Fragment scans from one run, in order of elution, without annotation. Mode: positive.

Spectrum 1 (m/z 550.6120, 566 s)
85.0695;501, 101.0459;654, 121.0362;738, 123.0895;710, 137.0265;501, 142.0541;529, 144.0582;682, 151.0883;529, 161.1079;835, 165.0653;794, 171.0958;543, 179.0834;557, 181.0649;654, 195.0424;599, 235.1027;668, 255.1725;543, 284.3077;529, 289.1710;585, 289.2709;529, 294.3028;794, 295.0805;515, 296.1503;627, 298.3329;7281, 299.3331;1949, 305.2577;668, 311.1821;710, 321.1181;863, 322.2575;585, 351.1320;752, 415.1805;515, 433.2747;654, 507.5234;627, 546.5157;543, 547.3250;585, 547.5528;10000, 548.5566;5195

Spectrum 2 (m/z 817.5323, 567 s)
99.0514;778, 175.1099;1174, 223.1121;637, 263.0743;693, 335.8716;707, 401.1484;721, 432.1832;735, 446.1963;679, 447.2157;707, 460.2486;962, 491.2293;693, 499.1847;778, 507.2038;693, 513.2191;637, 519.2394;750, 519.3221;735, 534.6641;622, 571.0958;665, 589.1120;919, 608.3562;622, 629.3019;834, 676.4374;1004, 704.6389;721, 757.5045;1909, 758.5106;1329, 759.5076;679, 761.2838;679, 772.0096;834, 814.6953;1486, 815.3997;764, 815.5639;1104, 815.8176;637, 817.5344;10000

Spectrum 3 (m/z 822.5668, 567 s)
122.0707;1044, 208.8733;1044, 218.8883;978, 232.9632;1355, 252.1498;1200, 264.2448;867, 311.0024;867, 330.1869;933, 335.1725;933, 339.1871;1178, 359.9807;1311, 506.2166;911, 526.3365;1089, 582.5579;933, 600.6373;1000, 655.5533;889, 688.5422;1111, 704.6165;1067, 758.5205;1755, 769.5579;933, 789.5158;1000, 809.5380;978, 815.2657;889, 818.5460;3132, 819.0709;1133, 819.5311;5112, 819.6380;1289, 819.6840;1089, 819.7960;2089, 820.0527;1178, 820.2879;1711, 820.5422;3088, 820.6512;1245, 820.7745;933, 821.0405;933, 822.5691;10000

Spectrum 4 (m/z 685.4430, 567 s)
87.0503;1105, 95.0550;1057, 134.0774;1081, 163.1263;2261, 171.0928;1548, 183.0438;1917, 207.0776;1475, 221.1354;1204, 237.2126;1130, 264.1599;1254, 265.2308;1400, 280.2505;2334, 289.1417;1105, 295.2360;1105, 309.1620;1081, 335.1355;1081, 358.2757;1105, 361.1999;1327, 385.1807;1179, 397.1639;1105, 412.9875;1081, 414.2963;1671, 457.3434;1327, 469.9514;1179, 568.2766;1278, 627.5226;1302, 664.6145;1843, 669.5685;1327, 681.5991;2064, 682.2175;1105, 682.6238;5825, 683.3609;2137, 683.5264;1081, 683.5820;2211, 683.6310;2849, 685.4355;10000

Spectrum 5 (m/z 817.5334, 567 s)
80.9138;757, 109.0740;561, 115.0497;1058, 157.0638;1058, 186.1111;640, 293.1856;601, 302.7012;614, 305.8597;1345, 355.0586;718, 363.8949;640, 365.1796;627, 432.1898;862, 433.2283;770, 447.2211;561, 453.2342;652, 461.2306;1605, 467.3101;1071, 473.1918;718, 489.2525;731, 496.8480;587, 524.8511;640, 533.2509;1815, 582.3812;587, 651.5428;1240, 678.9333;548, 699.4855;901, 757.4756;705, 757.5247;1305, 815.5688;1893, 815.6380;1240, 815.8083;652, 817.5279;10000

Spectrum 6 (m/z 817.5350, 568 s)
184.9594;496, 201.1780;548, 213.1022;517, 309.1589;527, 331.2263;633, 393.2038;506, 412.2301;548, 415.1078;548, 422.2579;548, 451.7875;517, 453.1980;781, 459.2123;496, 462.2393;675, 473.2315;591, 475.2249;527, 485.3128;654, 496.3300;527, 505.2306;559, 533.2540;907, 574.8625;506, 641.4222;1066, 649.5052;685, 651.5261;1118, 729.4215;538, 757.5003;2004, 758.5165;1023, 813.6686;506, 814.5737;770, 814.6254;749, 815.3660;717, 815.5507;759, 815.6762;696, 815.8045;939, 817.5294;10000

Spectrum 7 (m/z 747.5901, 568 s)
85.0707;1310, 99.0198;2084, 152.0624;1399, 165.0720;2053, 177.1072;1517, 202.0248;1786, 221.0252;1846, 269.1176;1726, 276.8417;1577, 305.9193;1577, 317.1967;8540, 318.1924;1995, 367.2206;1339, 381.1929;1370, 396.7032;1428, 402.8444;1488, 404.2553;1697, 429.3628;1488, 452.3580;2856, 453.1745;1608, 463.3534;1666, 524.4232;1488, 564.3720;1399, 591.3878;1488, 603.3579;1399, 644.4185;1370, 686.5225;1995, 686.6019;1517, 687.5248;1459, 703.5329;1459, 713.6640;1459, 744.6215;3245, 745.3912;1637, 745.4576;1370, 745.6086;1935, 747.5936;10000

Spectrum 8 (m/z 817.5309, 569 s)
213.1030;1255, 244.1510;830, 273.1753;1113, 286.8569;1073, 287.1234;810, 287.1776;931, 329.1916;891, 344.2051;810, 351.2219;870, 363.8997;1538, 384.1983;992, 425.3075;850, 439.2901;972, 451.1651;810, 461.2360;1802, 515.3137;952, 534.9143;952, 548.0347;870, 636.6324;911, 644.4607;810, 696.4881;931, 713.6547;850, 730.4938;1093, 757.5133;2349, 758.5053;1437, 760.0779;850, 788.5344;850, 797.3004;810, 809.9738;952, 814.4193;931, 814.6160;1235, 815.4336;1053, 815.6021;891, 815.6454;1335, 815.8061;1984, 817.5342;10000

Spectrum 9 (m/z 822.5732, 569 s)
181.0634;1218, 227.2181;1250, 235.0881;1699, 285.0138;1282, 285.2909;1410, 295.9403;1282, 306.9521;1346, 349.1320;1315, 389.2268;1315, 423.2294;1603, 433.1509;1282, 472.0384;1315, 492.1828;1250, 550.1356;1378, 577.3691;1603, 583.8853;1282, 587.4814;1250, 654.5607;1378, 663.5286;1315, 685.5192;1506, 685.5868;1250, 686.6219;1443, 724.4676;1506, 735.5045;2340, 818.5401;6763, 819.0529;1538, 819.5480;3174, 819.6562;2595, 819.7969;1506, 820.0400;1571, 820.3015;2244, 820.5544;3333, 820.6529;2532, 820.8021;3013, 820.9264;1506, 822.5735;10000

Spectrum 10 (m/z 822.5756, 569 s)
101.0410;1688, 123.0561;1202, 163.1202;1049, 234.0904;1151, 247.8128;1484, 271.1373;1279, 297.2518;1176, 302.1914;1126, 310.2035;1049, 327.9673;1074, 345.1563;1304, 353.1458;1663, 356.2104;1484, 360.2370;1100, 433.3313;1126, 437.3151;1151, 445.3040;1100, 473.3033;1330, 542.4529;1049, 557.3023;1202, 629.0956;1049, 639.5244;1100, 651.5367;1637, 686.5520;1202, 818.5389;5755, 818.6275;2200, 819.4127;1484, 819.5426;8799, 819.6211;1100, 819.8026;1841, 820.0501;1841, 820.3298;1126, 820.5478;5601, 820.8001;3556, 822.5735;10000

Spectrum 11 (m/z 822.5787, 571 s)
121.0387;1125, 123.0149;1204, 124.0248;1204, 177.0921;1780, 181.0662;1439, 211.0751;2434, 271.1407;1256, 278.1230;1335, 285.1014;1125, 330.8800;1283, 337.1556;1073, 350.2116;1047, 365.1568;1178, 403.1856;1702, 412.3044;1099, 420.7801;1204, 469.2441;1047, 489.2554;1021, 530.9575;1361, 608.8908;1361, 651.5269;1309, 683.5914;995, 728.4908;1204, 753.5602;1099, 804.7961;1125, 818.5240;1466, 818.5829;1178, 818.6630;1099, 819.5491;2068, 819.8040;995, 820.0781;1780, 820.3003;2434, 820.5458;5234, 820.6502;2434, 822.5715;10000

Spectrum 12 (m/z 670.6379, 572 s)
82.9157;1637, 123.0197;1909, 134.9804;1425, 136.0533;1606, 160.0542;1333, 179.0527;1333, 213.0847;1302, 237.0891;1758, 255.1906;1364, 282.2654;3333, 295.2669;1758, 296.3275;1666, 300.2812;1788, 335.1383;1273, 341.1453;1302, 366.3400;3999, 370.3575;2333, 382.3440;2303, 383.1714;1394, 384.3371;1515, 392.2858;2424, 395.9001;1333, 407.1587;1333, 425.2115;1576, 610.3781;1606, 650.5864;1484, 652.5614;1758, 652.6151;4546, 666.6118;2515, 667.4429;1333, 667.5974;6060, 667.6270;5454, 668.5515;1273, 668.6346;10000, 668.7598;1273, 670.6286;3545

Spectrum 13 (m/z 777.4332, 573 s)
117.0645;1329, 123.0156;1127, 147.0894;1156, 165.0719;3035, 176.1092;1098, 190.8808;10000, 197.8375;1127, 208.8976;2052, 210.0996;1069, 226.9414;1127, 247.1370;1098, 269.2122;1069, 279.1090;1069, 297.1259;1300, 305.1372;1272, 387.2005;1069, 411.2891;1069, 419.2389;2225, 429.2634;2341, 454.2278;1069, 457.2136;1156, 538.2748;1127, 549.3292;1156, 609.5244;4856, 637.5201;1098, 660.5806;1300, 684.6118;1763, 720.5978;1763, 720.9775;1445, 731.5593;2341, 758.7214;1879, 765.5198;1156, 773.6115;1676, 774.6110;1272, 775.6535;1503, 777.4374;7397

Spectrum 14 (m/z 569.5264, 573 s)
80.9158;2422, 95.0519;2422, 121.0737;3976, 135.0902;2298, 165.1055;2858, 177.0719;2422, 177.1058;4471, 179.0848;2796, 184.8718;2733, 189.1404;4409, 204.0139;2919, 217.1817;3043, 237.9256;2609, 241.1813;2671, 283.0989;2733, 307.1731;2298, 310.2611;2422, 323.2583;7393, 324.2676;5156, 325.3005;2360, 326.2733;2796, 327.1369;2981, 327.2458;2671, 341.1805;2858, 341.2697;7206, 359.2873;2422, 411.1521;3105, 411.3789;2609, 566.3114;4101, 566.5098;3790, 566.6218;8015, 567.1930;2796, 567.2704;10000, 567.4214;5156, 567.5334;3230, 567.6096;3541

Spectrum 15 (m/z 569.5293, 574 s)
81.0405;1220, 107.0549;2739, 121.0722;2113, 123.0150;2380, 135.0926;4702, 147.0938;1935, 163.1282;2559, 177.1487;1339, 189.1526;2649, 209.0598;1755, 235.1172;1428, 245.2061;1399, 253.0885;1428, 253.1847;1250, 279.1559;1459, 285.1356;1399, 300.2897;1935, 308.3005;1428, 323.2618;1339, 324.3123;1279, 329.1434;1697, 341.2738;4731, 342.2751;1995, 343.1677;2173, 344.9628;1637, 509.2902;1428, 524.5103;1608, 549.5669;1339, 566.3206;1815, 566.5030;1786, 566.5546;3452, 566.6302;1517, 567.2434;1279, 567.2724;2380, 567.3362;2678, 569.5245;10000

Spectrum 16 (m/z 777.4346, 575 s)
132.0802;1147, 165.0697;1787, 185.0933;1281, 190.8800;6025, 195.0813;1173, 219.0856;1093, 233.1623;1281, 237.0722;1147, 255.1967;1974, 285.1169;1173, 317.1009;1227, 376.2339;1227, 395.1546;1866, 415.2807;1093, 443.2341;1254, 609.5181;5601, 610.5103;2827, 611.0623;1093, 611.5354;1680, 615.5688;1787, 639.5227;1520, 703.8748;1200, 707.5488;1333, 743.5049;1093, 769.2949;1120, 773.5584;1306, 773.5976;2666, 774.2021;1120, 774.5862;2026, 774.6205;2026, 774.7075;1707, 775.4009;2186, 775.5380;1387, 775.6255;3574, 775.6835;1760, 777.4351;10000

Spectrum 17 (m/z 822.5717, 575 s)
81.0008;710, 101.0706;835, 117.0642;906, 123.0138;1279, 131.0575;781, 194.9757;1013, 231.0450;728, 280.1154;781, 293.1745;817, 329.1403;693, 335.2077;835, 363.9091;959, 417.3263;977, 434.2527;835, 451.2645;870, 459.2064;746, 479.2230;764, 532.0435;746, 651.5386;800, 660.6113;1830, 751.3519;1119, 797.0098;710, 818.8911;977, 819.5521;2114, 819.6758;853, 819.7909;1296, 820.0540;2310, 820.2988;4209, 820.5493;3162, 820.7939;853, 821.0013;1083, 821.0589;835, 822.5646;10000

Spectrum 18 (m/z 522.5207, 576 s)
95.0580;960, 123.0127;1162, 148.9151;1011, 149.0173;985, 153.0304;884, 180.0849;1162, 182.0693;1465, 192.0862;910, 216.9057;1439, 224.0856;985, 226.2448;1187, 235.1146;1465, 252.9299;910, 265.1302;1895, 270.2997;1540, 279.1308;1137, 294.2990;1794, 303.1492;985, 322.2345;1263, 340.3975;985, 347.1765;1314, 352.1620;1187, 352.3531;960, 358.0935;1036, 367.1490;985, 377.1913;935, 392.2375;884, 393.3214;985, 423.2294;1011, 433.2379;960, 519.2656;1768, 519.4976;1137, 520.2500;1844, 520.4963;935, 520.5430;3006, 522.5199;10000

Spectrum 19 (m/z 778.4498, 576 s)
109.0705;1005, 165.0689;1616, 170.0199;895, 190.8830;10000, 191.0119;917, 191.8867;1550, 192.8668;983, 254.1324;1113, 345.2335;2009, 349.2657;939, 360.6961;1070, 377.1624;1005, 381.1902;961, 409.2463;1113, 425.2131;1398, 427.3784;1026, 430.3713;1376, 464.2926;917, 513.3417;1048, 609.5300;2532, 610.5265;1725, 611.5047;939, 615.4964;1179, 628.9034;1005, 679.9277;1332, 725.5230;1092, 732.4429;1288, 761.2764;939, 769.3665;917, 774.4905;1092, 775.3919;1005, 775.6128;1725, 775.7689;1332, 776.5140;2206, 776.6214;2184, 778.4518;2489

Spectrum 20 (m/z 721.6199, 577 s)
80.9154;922, 82.9154;969, 83.0543;641, 115.0514;906, 175.0146;656, 187.0190;891, 271.1486;687, 337.1509;1016, 339.1693;641, 351.1431;641, 361.1903;1641, 374.7374;781, 414.2030;765, 415.3420;750, 417.2499;641, 419.2570;906, 437.2070;797, 439.2186;922, 447.2549;750, 449.9520;734, 463.1913;625, 465.3686;1953, 650.5484;687, 660.5921;2798, 661.3527;656, 661.5264;828, 662.6112;1282, 685.4283;687, 717.7345;2375, 718.5410;656, 718.5752;984, 719.3112;1031, 719.4733;1531, 719.5569;1735, 719.6014;2766, 721.6131;10000

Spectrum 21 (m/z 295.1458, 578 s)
97.0720;3516, 123.0142;4615, 125.0683;7143, 138.0461;1758, 157.0770;3187, 169.0669;3626, 177.0713;3077, 179.0842;5604, 181.0621;3846, 195.1185;3516, 206.0931;3077, 207.1173;2527, 208.8675;3956, 211.0507;2198, 221.0566;3407, 221.1007;7582, 222.1017;3516, 223.0771;4396, 228.1629;5934, 235.1135;2308, 236.1154;3736, 237.0895;9780, 237.1444;3297, 237.2395;3626, 248.1504;4286, 249.0996;2637, 249.1556;3297, 252.9461;3187, 265.0072;4286, 265.1035;4066, 275.1111;2088, 279.2248;5385, 293.1205;8571, 293.1551;10000, 293.1926;5604

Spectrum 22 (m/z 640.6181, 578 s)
119.0644;1236, 123.0175;961, 161.1102;1648, 199.1310;1053, 209.0590;1121, 236.2249;2242, 237.0958;938, 252.2523;1350, 253.1273;1007, 254.2408;1030, 264.2554;3066, 265.0947;1236, 265.2574;3088, 268.2870;2722, 277.1293;961, 283.2660;1556, 300.2792;3364, 329.1615;938, 335.1914;1030, 338.3053;10000, 339.3113;3547, 340.3398;1121, 349.1867;1007, 349.2140;2036, 358.3038;1007, 367.1647;1053, 378.1449;984, 382.3393;3135, 593.5425;1075, 602.5807;2014, 620.5903;4622, 621.5960;1899, 622.6177;1259, 637.5122;5469, 638.5153;1716, 638.5865;5513

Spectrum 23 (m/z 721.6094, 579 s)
79.0244;1299, 83.0258;1065, 95.0588;1013, 118.0707;1013, 139.0874;1091, 149.1158;1117, 159.1214;1143, 166.0685;1169, 195.1289;1299, 219.9183;1039, 266.2679;987, 292.1902;1273, 295.1440;1403, 337.1505;1273, 343.2826;1065, 367.1639;987, 376.2318;1091, 388.2193;1663, 418.7486;1013, 429.3670;1506, 463.3499;1065, 465.3710;1637, 466.3665;3635, 495.2670;1247, 654.5339;1143, 660.5987;2208, 679.6128;987, 704.6297;1039, 707.0829;1013, 717.7462;1091, 718.2296;2130, 718.4851;2000, 719.3594;2130, 719.4758;1688, 719.5277;2026, 721.6125;10000

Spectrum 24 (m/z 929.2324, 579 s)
226.0424;665, 239.0729;633, 254.9821;665, 266.9841;1624, 273.0888;633, 281.1288;1023, 289.0178;682, 311.1362;812, 315.1389;779, 325.1983;795, 342.0072;844, 355.0602;1672, 356.0561;942, 357.0608;893, 372.0896;1006, 397.2370;746, 431.0775;1364, 445.1163;1559, 446.1186;2467, 454.9664;1283, 525.3535;731, 553.0104;714, 657.4045;990, 693.5714;861, 728.9845;649, 769.5848;763, 773.0114;665, 827.3097;942, 862.1880;779, 870.9431;779, 890.3313;649, 912.3275;795, 925.7742;893, 926.6501;763, 927.4347;1039, 929.2317;10000

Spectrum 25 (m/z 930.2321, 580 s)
148.0392;793, 208.0172;1219, 224.0475;871, 266.9875;716, 267.9868;1335, 274.9149;890, 297.0689;716, 340.1353;812, 344.0057;890, 352.2459;774, 356.0623;928, 357.0573;1664, 359.0172;948, 362.2111;774, 373.1057;928, 385.1706;754, 429.0860;1025, 431.0851;1180, 448.1263;1257, 449.0965;754, 477.9120;735, 480.3754;696, 548.3377;793, 618.5058;793, 624.5748;696, 743.3494;987, 750.9915;832, 822.7330;716, 829.3366;812, 867.5690;696, 871.7967;754, 898.9590;1025, 912.1249;754, 927.3062;1219, 928.7126;1354, 930.2299;10000

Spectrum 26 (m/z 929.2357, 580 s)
209.0586;701, 223.0465;711, 235.1435;453, 265.0092;577, 266.9881;825, 281.0373;897, 282.0365;804, 318.9940;474, 319.1801;670, 342.0053;732, 355.0677;464, 356.0562;969, 357.0570;742, 358.0587;546, 360.0148;505, 371.0894;1310, 372.0901;1124, 375.0836;433, 376.1169;453, 425.2491;577, 427.8729;443, 430.0808;938, 441.2141;443, 445.1075;557, 446.1122;897, 450.9017;443, 475.2511;536, 500.2887;464, 802.9911;536, 925.6952;464, 925.7494;474, 925.8536;557, 926.7366;763, 926.8083;804, 927.7160;876, 929.2263;10000

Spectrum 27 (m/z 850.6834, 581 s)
115.0503;406, 133.0445;427, 153.0306;572, 157.0218;500, 182.8692;375, 185.0226;416, 186.1066;447, 208.8859;385, 248.0383;375, 253.0993;385, 262.8229;468, 286.1715;541, 293.0059;572, 311.1476;479, 355.0620;760, 355.9753;479, 363.8978;479, 394.3473;458, 409.1789;416, 419.2746;437, 453.2097;458, 545.2606;375, 590.3802;531, 620.9996;406, 769.5018;375, 775.2455;531, 795.6669;427, 809.5362;458, 809.8174;510, 846.6599;396, 846.7581;447, 847.5569;801, 848.3291;864, 848.5915;760, 849.0747;791, 850.6788;10000

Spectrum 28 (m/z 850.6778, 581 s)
182.0677;447, 205.0265;447, 218.9087;415, 235.1060;564, 249.0897;500, 276.1836;511, 336.1855;415, 356.1570;425, 363.1824;447, 366.9655;415, 389.2310;415, 428.2743;425, 445.2683;415, 471.2243;479, 473.1960;500, 482.7977;425, 495.8166;436, 497.2669;766, 549.3439;532, 553.4045;521, 569.3247;490, 591.1447;532, 681.2278;479, 683.5871;638, 699.7000;415, 758.9777;490, 791.5472;606, 809.8077;479, 811.5278;702, 815.9304;511, 831.5638;457, 847.7617;468, 848.0688;468, 848.5710;776, 849.0789;968, 850.6766;10000

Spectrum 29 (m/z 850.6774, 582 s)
123.0520;517, 131.0610;539, 156.0518;539, 158.9471;450, 206.8768;461, 223.0743;573, 251.0727;1090, 262.1078;438, 265.1859;461, 271.1386;450, 311.1270;472, 324.1551;506, 332.1478;483, 333.1586;472, 509.9496;427, 516.9868;427, 545.2976;494, 620.4180;506, 716.4528;584, 721.6212;629, 751.4990;494, 797.0592;450, 808.7903;517, 809.2822;820, 813.6374;607, 820.9730;461, 838.4486;506, 843.3727;472, 846.5859;450, 847.4553;539, 847.6616;708, 848.5341;450, 848.5839;1022, 848.7126;798, 848.8153;798, 850.6790;10000

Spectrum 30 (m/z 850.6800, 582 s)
107.0626;418, 142.9144;399, 167.0387;380, 175.1097;361, 181.0668;494, 188.0831;532, 203.0089;370, 211.0748;370, 226.9401;418, 249.0640;427, 312.1777;456, 320.1341;418, 331.2036;370, 371.0921;532, 391.2090;437, 397.2103;370, 402.0787;465, 493.2480;427, 501.2389;370, 510.2733;408, 556.4301;389, 569.2974;370, 660.6016;494, 752.1038;674, 773.0283;380, 817.7532;370, 832.4106;370, 834.0443;475, 848.0963;484, 848.5671;969, 848.6854;741, 848.8339;656, 849.0693;380, 850.6783;10000

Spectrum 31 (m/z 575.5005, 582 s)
90.9455;877, 108.8960;1128, 163.0586;1254, 195.0784;852, 197.0614;827, 211.0759;1554, 217.0593;827, 251.0723;952, 255.1029;1378, 281.1215;1428, 295.2758;1203, 298.1523;852, 301.1302;877, 305.2842;1254, 307.1310;827, 310.3003;977, 320.3193;2080, 329.0845;877, 332.9920;1053, 362.2234;827, 369.1841;852, 372.1255;827, 414.8580;877, 425.0945;877, 462.4369;927, 474.3605;1528, 536.9785;827, 572.2578;1003, 572.4568;1528, 572.5720;7271, 572.8293;977, 573.2532;1354, 573.3819;977, 573.4486;1930, 573.5757;8745, 575.5041;10000

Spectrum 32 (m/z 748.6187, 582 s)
147.0930;2278, 156.0227;1673, 165.0675;1708, 187.1264;1673, 207.0785;1921, 253.0898;1637, 255.2000;1637, 261.1267;1495, 269.1311;1779, 317.1944;10000, 318.2022;2989, 333.1964;1495, 401.1631;2385, 412.8456;2207, 430.3668;2811, 439.2178;1495, 453.3977;2385, 465.3668;2278, 471.7940;2135, 496.8137;1602, 629.3259;1851, 713.0586;1886, 713.6768;1637, 728.2458;1602, 728.6417;1958, 745.1158;1637, 745.2874;1779, 745.6139;4697, 745.7006;2455, 746.0125;3524, 746.2568;3594, 746.5067;1814, 746.5850;4235, 746.6562;2883, 746.7731;1708, 746.9938;1708

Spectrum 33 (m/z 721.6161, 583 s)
124.0628;465, 149.1068;465, 151.0840;477, 204.1435;465, 216.9011;465, 217.0396;640, 231.0546;558, 285.1558;558, 321.2259;535, 326.1689;500, 332.2198;523, 341.1512;477, 342.1479;605, 348.2144;605, 359.1639;465, 395.1971;651, 416.3185;628, 442.2989;663, 465.3599;1337, 466.3805;640, 468.3040;453, 527.0121;465, 628.9201;523, 662.6025;581, 673.5175;512, 685.4310;1209, 716.8195;488, 716.8669;605, 717.7349;581, 718.0079;488, 718.4873;3359, 718.5713;547, 719.4320;593, 719.4911;640, 719.5885;1721, 721.6132;10000

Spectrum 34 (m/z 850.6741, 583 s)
147.0932;548, 150.0762;511, 182.0344;548, 289.0602;461, 295.1425;685, 300.0516;473, 313.1556;498, 321.0160;461, 325.1199;461, 382.1891;560, 383.1931;560, 406.3381;573, 409.2113;448, 431.1939;610, 445.2683;498, 550.5154;486, 552.3517;523, 577.2550;673, 618.5750;511, 620.5724;498, 651.4283;623, 669.5192;523, 682.5409;797, 687.2805;560, 731.4571;635, 795.7087;473, 835.0927;648, 839.5997;710, 846.5397;448, 847.2591;523, 847.7148;822, 848.0591;797, 849.0738;536, 850.6830;10000

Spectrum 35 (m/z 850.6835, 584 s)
111.0261;350, 151.1278;373, 181.0594;281, 195.0795;297, 221.0988;297, 261.1332;297, 277.1697;334, 301.1705;327, 353.1409;365, 397.1445;274, 407.2249;297, 425.2733;456, 443.2241;289, 451.1638;540, 556.8617;274, 593.2626;304, 606.2693;350, 610.4153;289, 623.4058;274, 640.5443;320, 768.3188;403, 795.7245;334, 798.2793;334, 809.2977;297, 820.4927;304, 834.5413;297, 847.4412;411, 847.5670;357, 847.6834;274, 848.0786;441, 848.5652;555, 848.7233;327, 850.6827;10000

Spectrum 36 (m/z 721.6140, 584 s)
122.0469;844, 137.0263;866, 144.0768;844, 149.1064;1039, 162.9259;844, 165.0672;1125, 176.0887;844, 179.0488;1104, 197.1049;844, 275.2237;1061, 280.2470;931, 316.8422;952, 324.1375;801, 345.1346;844, 373.9784;1039, 383.2712;931, 386.3625;887, 391.3183;952, 421.9345;1061, 429.3589;909, 431.3836;1255, 435.1961;1321, 438.8038;823, 465.3661;6343, 479.2628;844, 553.4965;952, 635.2576;823, 660.5953;1147, 710.9468;844, 718.2357;1039, 718.5422;1147, 718.5964;1884, 719.3557;909, 719.4684;1234, 719.5927;1580, 721.6139;10000

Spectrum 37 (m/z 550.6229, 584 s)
121.0378;97, 135.0781;102, 137.0657;116, 139.0538;102, 151.0466;90, 154.9872;92, 161.0704;97, 179.0837;95, 197.0605;90, 198.1144;99, 203.0599;102, 223.0928;92, 226.9300;92, 236.1223;107, 251.1082;121, 252.0786;109, 255.0464;90, 279.1375;95, 281.1611;111, 289.2319;97, 296.3180;184, 298.3330;782, 299.3417;327, 318.2007;97, 319.1697;104, 320.9637;121, 366.3177;133, 482.9921;114, 503.5193;95, 517.0420;92, 523.3967;92, 542.9367;126, 547.3283;97, 547.5539;1555, 548.5627;1204, 550.6284;10000

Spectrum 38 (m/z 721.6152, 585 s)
117.0655;521, 132.9614;925, 142.0626;534, 187.0095;495, 189.9260;547, 217.0927;495, 242.1529;599, 267.0992;599, 279.2191;703, 293.1588;573, 295.2132;508, 296.1537;651, 321.1443;495, 345.1237;547, 355.2565;677, 382.1877;573, 389.3229;560, 395.2448;573, 407.2021;521, 421.1984;534, 427.3513;521, 465.3721;1875, 466.3724;1471, 502.0073;521, 505.4395;547, 674.5735;495, 685.4383;1263, 692.0048;625, 706.6284;521, 718.5952;847, 718.7301;1862, 719.2830;586, 719.5290;807, 719.5905;1967, 721.6068;10000

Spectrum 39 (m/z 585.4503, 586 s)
83.0542;494, 114.0372;522, 124.0584;756, 137.0720;508, 143.0614;536, 164.0831;494, 165.0302;577, 178.8762;508, 197.0571;934, 211.0360;756, 215.1042;604, 223.1192;494, 235.1185;522, 237.0935;577, 251.0769;536, 252.1108;646, 267.1061;536, 279.1001;508, 282.2681;536, 295.0849;508, 310.2924;536, 319.2113;851, 329.1518;838, 341.1456;687, 385.1642;659, 415.2779;549, 459.2641;728, 515.2552;756, 530.4827;687, 558.5549;632, 582.5593;1813, 583.2632;879, 583.3073;1593, 583.4020;824, 583.5531;1896, 585.4484;10000

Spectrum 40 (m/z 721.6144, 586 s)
132.0753;940, 151.0419;1301, 161.1183;1012, 181.0649;1108, 191.0146;844, 195.0431;1036, 213.9680;1012, 223.0912;940, 255.0787;940, 283.9134;1085, 306.1946;1012, 308.2200;1060, 335.2534;892, 391.2664;964, 395.1692;844, 413.2629;1036, 438.2949;916, 463.2827;892, 465.3682;6577, 467.8073;940, 551.3179;1036, 552.0275;940, 578.5739;867, 592.4225;892, 621.4230;916, 663.5317;1133, 685.0020;940, 685.4371;3013, 717.7222;1180, 717.9907;1494, 718.2286;1663, 718.4992;1349, 718.5914;964, 719.5154;1012, 719.5927;2722, 721.6203;10000

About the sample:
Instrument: maXis
Study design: Evaluation of a fecal sampling kit by LC-MS, comparing swab storage solutions of 95% versus 100% ethanol. Kit components (swabs, solutions) and solvents were run as blanks alongside human fecal swab samples.
Run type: blank
Data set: 20200205 FecalKit LCMS Evaluation
Accession: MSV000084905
